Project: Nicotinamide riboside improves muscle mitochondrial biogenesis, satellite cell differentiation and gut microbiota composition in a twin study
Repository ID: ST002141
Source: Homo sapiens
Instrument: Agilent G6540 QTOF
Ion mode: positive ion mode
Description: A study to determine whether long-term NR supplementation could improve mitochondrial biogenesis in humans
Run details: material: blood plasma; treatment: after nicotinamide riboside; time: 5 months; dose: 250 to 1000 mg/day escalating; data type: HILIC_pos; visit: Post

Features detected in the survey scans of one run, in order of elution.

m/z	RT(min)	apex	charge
609.230	1.27	1.0e3	-
619.258	1.27	8.7e2	-
1029.687	1.27	7.6e2	-
999.674	1.27	7.3e2	-
168.122	1.27	6.9e2	-
385.350	1.27	4.3e2	-
128.107	1.27	3.7e2	-
276.196	1.28	1.5e3	-
466.329	1.28	9.2e2	-
202.180	1.28	4.6e2	-
527.434	1.29	1.4e3	-
585.228	1.29	1.3e3	-
128.082	1.29	9.4e2	-
590.452	1.29	9.2e2	1
257.222	1.29	9.0e2	-
1277.901	1.29	3.9e2	-
595.256	1.30	1.2e3	-
566.454	1.30	1.1e3	1
574.384	1.30	9.0e2	1
596.262	1.30	8.5e2	-
408.332	1.30	6.7e2	-
785.653	1.30	5.6e2	-
1253.905	1.30	5.4e2	-
271.167	1.30	4.5e2	-
283.176	1.30	4.3e2	-
218.078	1.30	4.2e2	-
122.054	1.31	6.3e2	-
333.300	1.31	5.9e2	-
428.387	1.31	4.4e2	-
989.656	1.32	1.8e3	-
590.322	1.32	1.4e3	-
1135.666	1.32	9.9e2	-
606.294	1.32	7.4e2	-
285.300	1.32	6.6e2	-
316.324	1.32	5.6e2	-
206.190	1.32	5.2e2	-
251.185	1.32	5.2e2	-
688.522	1.32	4.6e2	-
272.186	1.33	1.9e3	-
582.297	1.33	1.3e3	-
590.381	1.33	8.0e2	-
1061.654	1.33	8.0e2	1
262.252	1.33	5.0e2	-
213.146	1.33	4.1e2	-
157.133	1.34	8.9e2	-
623.284	1.34	8.1e2	-
409.370	1.34	8.0e2	-
199.127	1.34	6.8e2	-
777.514	1.34	5.1e2	-
613.254	1.34	4.0e2	-
59.060	1.35	1.5e3	-
562.326	1.35	1.5e3	1
571.460	1.35	9.2e2	-
152.022	1.35	7.0e2	-
1100.646	1.35	5.2e2	-
72.044	1.35	4.3e2	-
1591.063	1.36	1.2e3	1
136.048	1.36	1.2e3	-
702.540	1.36	5.1e2	-
172.119	1.37	1.1e3	-
1098.628	1.37	5.7e2	1
672.291	1.38	1.7e3	1
86.096	1.38	1.4e3	-
536.403	1.38	1.2e3	-
534.354	1.38	8.5e2	-
1587.037	1.38	6.8e2	1
1083.667	1.38	5.9e2	-
1081.660	1.38	5.5e2	-
1101.644	1.38	3.8e2	-
396.163	1.39	1.7e3	-
621.272	1.39	1.2e3	1
1565.050	1.39	1.1e3	1
776.513	1.39	9.8e2	-
283.104	1.39	7.2e2	-
610.370	1.39	6.7e2	-
1096.614	1.39	6.6e2	-
557.441	1.39	5.6e2	-
171.149	1.41	8.1e2	-
1051.675	1.41	6.6e2	-
195.184	1.41	4.9e2	-
1069.153	1.41	4.5e2	-
1281.930	1.41	4.5e2	-
416.314	1.41	4.3e2	-
1561.013	1.42	1.5e3	-
682.328	1.42	1.5e3	1
987.639	1.42	1.4e3	1
619.260	1.42	1.2e3	-
1563.030	1.42	1.0e3	-
330.227	1.42	7.0e2	-
219.011	1.42	6.7e2	-
319.282	1.42	6.2e2	-
547.299	1.42	4.5e2	-
1559.004	1.43	1.7e3	-
337.276	1.43	5.3e2	-
659.511	1.43	4.3e2	-
1556.982	1.43	4.2e2	-
119.088	1.43	4.2e2	-
537.303	1.43	3.9e2	-
963.640	1.44	1.2e3	1
1053.622	1.44	1.0e3	1
